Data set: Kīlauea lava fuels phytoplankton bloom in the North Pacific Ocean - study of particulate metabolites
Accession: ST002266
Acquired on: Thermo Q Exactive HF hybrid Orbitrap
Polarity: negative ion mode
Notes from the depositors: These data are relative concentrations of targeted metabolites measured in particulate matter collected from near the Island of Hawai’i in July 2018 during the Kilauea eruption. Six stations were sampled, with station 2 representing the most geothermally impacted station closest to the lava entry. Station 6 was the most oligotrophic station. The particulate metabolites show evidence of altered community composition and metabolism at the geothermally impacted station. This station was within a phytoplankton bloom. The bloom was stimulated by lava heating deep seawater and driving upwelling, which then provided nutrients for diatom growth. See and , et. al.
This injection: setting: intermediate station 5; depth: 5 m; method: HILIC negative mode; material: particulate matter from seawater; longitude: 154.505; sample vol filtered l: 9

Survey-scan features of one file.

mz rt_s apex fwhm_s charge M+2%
88.0029 178 5.5e4 11 - -
109.0397 178 1.6e5 8 - -
338.9100 178 1.2e5 21 - -
157.0117 178 7.0e4 7 - -
298.9571 179 9.4e4 8 - -
151.0392 179 5.5e4 7 - -
128.0342 179 5.1e4 13 - -
214.0800 180 2.6e5 34 - -
265.1483 180 1.2e5 189 - -
79.9562 180 1.2e5 33 - -
61.0051 180 8.9e4 5 - -
312.1711 181 1.1e5 18 - -
280.2648 181 9.5e4 49 - -
211.2820 182 8.7e4 7 - -
129.0547 182 7.3e4 26 - -
243.1600 182 5.8e4 8 - -
132.8669 184 1.6e5 17 - -
169.8334 184 1.3e5 18 - -
129.0912 184 7.3e4 30 - -
206.1630 184 5.1e4 11 - -
75.0076 185 3.1e5 65 - -
428.8372 185 1.6e5 8 - -
246.0575 185 8.0e4 27 - -
60.9747 185 7.3e4 7 - -
123.9011 186 3.5e5 24 - -
214.0808 186 2.6e5 25 - -
426.8391 186 2.2e5 6 - -
61.0270 186 1.9e5 32 - -
212.8344 186 1.3e5 7 - -
473.2833 186 1.1e5 58 - -
118.9259 186 9.9e4 22 - -
105.9349 186 7.3e4 16 - -
560.8763 187 3.2e5 19 - -
346.8723 187 1.8e5 21 - -
60.9475 187 1.8e5 8 - -
562.8746 187 1.7e5 19 - -
209.0453 187 1.7e5 14 - -
348.8701 187 1.5e5 31 - -
203.8687 187 1.4e5 12 - -
205.8670 187 1.3e5 11 - -
134.8643 187 1.1e5 33 - -
214.8326 187 1.0e5 9 - -
127.8963 187 6.9e4 5 - -
125.8990 188 1.2e5 23 - -
63.9996 188 7.5e4 9 - -
192.9109 189 9.2e4 19 - -
167.0534 189 5.8e4 8 - -
148.1124 189 5.5e4 6 - -
60.8696 190 3.4e5 15 - -
182.0123 190 1.8e5 24 - -
109.0397 190 1.5e5 11 - -
82.0287 190 7.6e4 4 - -
127.0027 191 1.1e5 10 - -
61.0042 191 7.6e4 6 - -
211.2820 191 6.7e4 8 - -
213.0739 192 3.2e5 15 - -
140.0095 192 2.1e5 22 - -
61.0085 192 1.0e5 25 - -
145.0510 192 9.4e4 9 - -
76.9902 193 6.0e4 6 - -
107.0352 194 2.6e5 10 - -
132.0558 194 1.6e5 8 - -
91.0290 194 1.1e5 8 - -
120.0558 194 1.1e5 8 - -
137.0267 194 7.0e4 9 - -
157.0504 194 5.2e4 7 - -
60.9567 195 1.7e5 13 - -
227.7647 195 1.3e5 36 - -
61.0091 195 1.1e5 22 - -
60.9739 195 1.1e5 37 - -
311.1692 195 9.1e4 37 - -
117.0184 196 7.7e4 14 - -
284.2680 197 2.8e5 266 - -
165.0186 197 4.6e4 8 - -
61.1144 198 2.9e5 5 - -
60.9749 200 1.1e5 13 - -
310.9025 200 9.8e4 17 - -
75.9934 200 6.6e4 12 - -
115.0390 201 8.3e4 45 - -
129.0911 202 8.7e4 20 - -
206.0464 202 8.5e4 37 - -
132.9834 202 6.2e4 11 - -
61.0360 203 1.3e5 19 - -
156.9432 203 7.8e4 22 - -
222.9698 204 6.8e4 21 - -
107.0352 205 1.2e5 8 - -
82.0398 205 7.6e4 8 - -
126.9519 205 6.8e4 8 - -
132.0558 205 6.4e4 8 - -
169.8332 205 6.2e4 7 - -
256.2365 207 2.9e5 393 - -
125.8989 207 6.6e4 11 - -
154.9922 208 1.0e5 12 - -
61.1146 210 3.3e5 6 - -
133.9908 211 1.7e5 12 - -
283.6296 211 7.7e4 7 - -
325.1848 211 7.6e4 35 - -
246.0575 211 7.3e4 16 - -
118.9258 212 6.6e4 24 - -
239.1130 212 6.6e4 14 - -
75.9933 213 6.3e4 8 - -
129.0547 214 8.3e4 39 - -
562.8744 215 9.8e4 9 - -
137.9396 217 9.8e4 47 - -
210.9315 218 1.3e5 47 - -
76.9902 218 9.7e4 10 - -
311.1691 218 8.1e4 6 - -
281.2490 218 6.9e4 25 - -
148.1123 218 6.2e4 18 - -
227.7629 219 1.3e5 11 - -
141.0737 219 1.1e5 6 - -
192.9109 219 9.5e4 23 - -
211.0624 220 6.6e4 14 - -
74.9926 221 3.6e5 67 - -
292.8919 221 1.3e5 43 - -
473.2837 221 1.1e5 53 - -
107.0352 221 8.5e4 5 - -
238.1086 222 9.5e4 14 - -
112.9982 222 9.3e4 20 - -
196.9032 222 6.4e4 6 - -
96.9590 223 3.1e5 60 - -
136.9905 223 1.1e5 17 - -
128.9409 223 1.1e5 10 - -
280.2649 223 1.1e5 39 - -
60.9668 224 1.1e5 11 - -
87.0076 224 6.5e4 6 - -
61.0019 225 3.3e5 8 - -
227.7663 225 1.2e5 10 - -
150.9215 226 1.5e5 12 - -
61.0045 226 1.1e5 21 - -
124.9905 226 7.6e4 11 - -
325.1850 226 7.5e4 6 - -
214.0798 227 2.8e5 20 - -
137.0267 227 8.8e4 34 - -
96.9686 227 6.9e4 18 - -
222.9699 227 6.7e4 13 - -
221.0817 228 2.2e5 5 - -
148.9235 228 1.4e5 11 - -
61.0094 229 9.7e4 48 - -
174.9542 230 1.5e5 32 - -
60.9794 230 9.3e4 15 - -
246.0576 230 8.0e4 21 - -
61.0362 231 1.6e5 8 - -
286.9124 231 1.1e5 28 - -
283.6297 231 8.5e4 113 - -
311.1694 231 8.0e4 11 - -
227.7623 234 1.4e5 11 - -
194.9102 234 9.8e4 12 - -
212.8721 234 8.6e4 15 - -
325.1850 234 8.3e4 7 - -
211.2820 234 7.6e4 26 - -
277.0104 235 2.3e5 14 - -
109.0397 235 1.4e5 20 - -
107.0352 235 1.4e5 11 - -
60.9673 235 1.1e5 9 - -
118.9259 235 7.7e4 8 - -
239.1131 235 7.2e4 28 - -
192.9130 237 2.2e5 9 - -
87.0077 237 4.9e4 8 - -
280.2650 237 1.1e5 41 - -
61.1145 240 2.5e5 6 - -
98.0236 240 7.3e4 15 - -
140.9646 242 6.5e4 9 - -
60.9737 243 7.7e4 11 - -
325.1846 244 8.0e4 5 - -
157.0116 244 7.6e4 8 - -
260.1297 244 5.9e4 8 - -
129.0547 245 5.9e4 8 - -
60.9568 246 2.0e5 51 - -
61.0099 246 1.4e5 13 - -
137.9397 246 1.2e5 26 - -
60.9747 246 1.1e5 7 - -
76.9902 246 1.0e5 25 - -
112.9705 246 8.9e4 14 - -
117.0183 246 6.8e4 8 - -
227.7647 247 1.2e5 25 - -
61.0034 248 1.3e5 10 - -
95.9511 248 1.0e5 9 - -
311.1691 248 8.1e4 16 - -
136.8908 248 7.3e4 9 - -
61.0274 252 1.5e5 8 - -
256.9195 252 1.2e5 7 - -
214.0807 252 2.6e5 27 - -
141.0005 252 2.1e5 18 - -
60.9795 254 8.8e4 6 - -
222.9700 254 6.0e4 6 - -
61.0269 255 1.9e5 36 - -
325.1851 255 5.9e4 7 - -
249.0982 257 1.2e5 13 - -
60.9668 257 1.1e5 19 - -
137.0267 258 7.8e4 34 - -
87.0076 260 1.5e5 33 - -
286.9125 260 8.0e4 9 - -
129.0911 261 6.1e4 12 - -
117.9277 262 2.5e5 41 - -
194.9396 262 8.9e4 34 - -
82.0399 262 7.7e4 6 - -
112.9982 262 6.9e4 14 - -
98.0236 262 6.3e4 8 - -
115.0754 263 1.8e5 32 - -
140.0095 264 1.6e5 24 - -
217.1195 264 5.8e4 14 - -
60.9569 265 1.6e5 15 - -
138.0188 265 1.3e5 55 - -
107.0352 265 1.2e5 11 - -
185.0120 265 1.1e5 19 - -
109.0397 265 9.5e4 10 - -
140.0709 265 7.2e4 7 - -
206.0465 265 7.2e4 18 - -
172.0972 265 5.5e4 7 - -
411.0904 266 1.5e5 39 - -
325.1849 266 7.9e4 41 - -
136.9359 266 6.0e4 11 - -
117.0183 266 5.9e4 6 - -
61.0095 267 1.1e5 7 - -
152.0346 267 5.8e4 6 - -
156.9433 267 1.2e5 24 - -
152.0379 267 1.2e5 18 - -
61.0097 268 1.1e5 11 - -
118.9259 268 7.9e4 37 - -
337.3313 268 5.9e4 13 - -
61.0170 269 8.1e4 8 - -
206.1629 269 5.9e4 14 - -
214.0802 270 2.7e5 28 - -
238.1086 270 1.0e5 11 - -
139.0315 272 1.8e5 20 - -
348.8699 272 1.7e5 22 - -
428.8374 273 2.5e5 20 - -
132.8669 273 1.6e5 29 - -
60.9742 273 9.4e4 11 - -
157.0114 273 7.2e4 8 - -
426.8390 274 2.9e5 14 - -
562.8748 274 1.8e5 20 - -
61.0359 274 1.4e5 24 - -
155.9462 274 1.4e5 50 - -
157.0499 274 7.0e4 10 - -
98.0236 274 6.6e4 10 - -
203.8687 275 2.6e5 9 - -
125.8991 275 1.8e5 19 - -
76.9902 275 6.8e4 30 - -
346.8722 276 2.1e5 23 - -
105.9349 276 1.0e5 24 - -
106.9798 276 8.3e4 19 - -
246.0576 276 8.1e4 10 - -
173.9569 277 1.9e5 107 - -
205.8669 277 1.9e5 14 - -
212.8345 277 1.5e5 15 - -
227.7626 277 1.1e5 33 - -
214.8325 278 1.6e5 14 - -
127.8963 278 7.5e4 12 - -
60.9791 279 1.2e5 7 - -
437.8032 279 8.7e4 11 - -
435.8048 279 8.6e4 9 - -
430.8357 279 8.6e4 6 - -
148.1124 279 8.1e4 11 - -
83.0351 279 6.5e4 6 - -
216.8301 279 6.0e4 12 - -
109.0397 280 2.3e5 9 - -
194.0756 280 1.4e5 37 - -
84.0079 280 9.1e4 138 - -
61.0039 280 8.3e4 13 - -
238.1087 280 8.0e4 22 - -
61.0272 281 1.9e5 7 - -
228.0700 281 1.2e5 62 - -
156.9957 281 6.8e4 7 - -
171.0293 282 8.5e4 30 - -
134.8643 283 8.9e4 27 - -
115.0390 284 1.3e5 18 - -
167.8360 284 1.1e5 20 - -
61.0088 287 1.1e5 6 - -
192.9109 287 8.2e4 10 - -
172.0972 287 6.8e4 6 - -
168.0495 288 2.4e5 336 - -
212.9376 288 9.4e4 42 - -
94.0287 288 7.3e4 7 - -
286.9125 289 1.1e5 37 - -
60.9744 289 1.0e5 9 - -
132.9835 289 6.0e4 6 - -
311.1694 290 9.5e4 34 - -
313.9314 290 5.9e4 7 - -
60.9738 291 1.3e5 16 - -
61.0095 291 1.0e5 15 - -
357.0624 291 8.8e4 16 - -
140.0709 291 8.0e4 5 - -
124.9904 291 6.8e4 11 - -
292.8919 292 1.9e5 24 - -
107.0352 292 1.5e5 7 - -
91.0290 292 8.2e4 8 - -
101.0233 292 5.4e4 7 - -
232.9247 293 2.7e5 47 - -
246.0577 293 6.8e4 15 - -
167.0535 293 5.8e4 7 - -
140.9648 293 5.4e4 9 - -
185.0031 294 8.0e4 8 - -
208.9343 294 3.1e5 125 - -
85.0283 294 2.3e5 80 - -
366.0356 294 1.1e5 35 - -
214.0802 295 3.1e5 56 - -
310.9025 295 1.2e5 18 - -
281.2489 295 6.1e4 10 - -
61.1146 297 3.6e5 13 - -
194.9396 297 1.2e5 35 - -
137.0266 297 9.5e4 45 - -
226.8009 300 1.3e5 14 - -
156.9958 300 7.1e4 11 - -
217.8358 301 2.6e5 12 - -
61.0168 301 1.3e5 9 - -
112.9981 301 7.6e4 32 - -
445.6427 302 1.1e5 8 - -
362.7147 302 8.5e4 5 - -
239.1131 302 6.2e4 6 - -
300.8705 303 3.0e5 8 - -
443.6444 303 2.4e5 9 - -
224.8034 303 2.4e5 15 - -
378.8482 303 1.8e5 8 - -
188.9050 303 1.8e5 9 - -
226.8301 303 1.4e5 9 - -
206.0466 303 7.7e4 7 - -
304.7708 304 1.3e5 7 - -
199.1699 305 1.1e5 152 - -
211.8825 305 9.2e4 9 - -
60.9567 306 2.1e5 19 - -
60.9739 306 1.1e5 6 - -
440.8063 307 1.6e5 11 - -
250.1450 307 6.0e4 7 - -
61.0266 309 1.7e5 22 - -
87.0076 309 6.2e4 11 - -
214.0814 309 2.1e5 8 - -
60.9793 310 8.9e4 8 - -
109.0397 311 3.0e5 4 - -
273.0766 311 2.5e5 14 - -
61.0026 311 2.2e5 11 - -
63.9914 311 2.0e5 13 - -
311.1692 311 8.2e4 13 - -
325.1848 311 4.9e4 10 - -
152.0345 312 6.1e4 6 - -
313.9314 313 2.3e5 16 - -
62.9842 313 9.9e4 12 - -
148.1123 313 6.2e4 13 - -
236.9533 313 5.8e4 8 - -
123.9011 316 2.0e5 32 - -
61.0090 316 1.1e5 34 - -
205.8670 316 6.3e4 10 - -
101.0233 316 5.1e4 8 - -
61.1145 317 3.6e5 11 - -
61.0271 317 1.7e5 23 - -
60.9668 317 1.4e5 30 - -
348.8700 317 1.1e5 30 - -
60.9740 317 1.0e5 17 - -
73.0283 321 3.0e5 21 - -
61.0171 322 9.6e4 10 - -
194.9396 323 8.4e4 6 - -
76.9902 323 8.0e4 11 - -
152.0379 324 2.6e5 13 - -
226.1085 324 6.7e4 9 - -
213.0738 325 2.4e5 8 - -
129.0912 325 8.5e4 7 - -
473.2834 326 1.3e5 80 - -
411.0903 327 1.7e5 39 - -
109.0397 327 1.6e5 5 - -
222.9697 327 5.9e4 24 - -
208.9343 328 3.2e5 43 - -
72.9919 328 3.0e5 62 - -
117.9276 328 2.5e5 50 - -
164.0347 328 9.8e4 60 - -
156.9957 328 8.1e4 7 - -
288.9101 328 5.2e4 5 - -
61.1145 329 2.6e5 4 - -
136.9359 329 7.2e4 12 - -
134.0463 330 1.3e5 24 - -
193.0663 330 9.1e4 23 - -
260.1294 330 5.9e4 7 - -
390.1759 331 1.8e5 25 - -
238.1087 331 1.1e5 29 - -
391.1813 331 7.9e4 11 - -
135.0967 332 2.6e5 25 - -
180.0897 332 2.0e5 24 - -
220.9979 332 1.6e5 21 - -
210.9315 332 1.3e5 13 - -
203.8687 332 7.1e4 7 - -
178.0806 333 1.8e5 18 - -
60.9790 333 8.2e4 8 - -
61.0038 334 1.1e5 7 - -
239.1129 334 5.8e4 11 - -
214.0805 335 2.2e5 27 - -
136.1030 335 7.7e4 11 - -
111.0189 335 2.9e5 28 - -
293.1766 335 1.6e5 47 - -
156.9434 336 1.1e5 42 - -
61.0096 336 1.1e5 31 - -
343.0640 336 7.2e4 6 - -
129.0911 337 6.5e4 8 - -
60.9571 338 1.5e5 16 - -
60.9741 338 9.5e4 11 - -
136.0394 338 9.2e4 20 - -
156.0659 338 8.4e4 12 - -
60.8704 339 3.4e5 6 - -
61.0271 339 1.7e5 9 - -
265.1483 340 9.3e4 62 - -
196.9032 342 1.1e5 33 - -
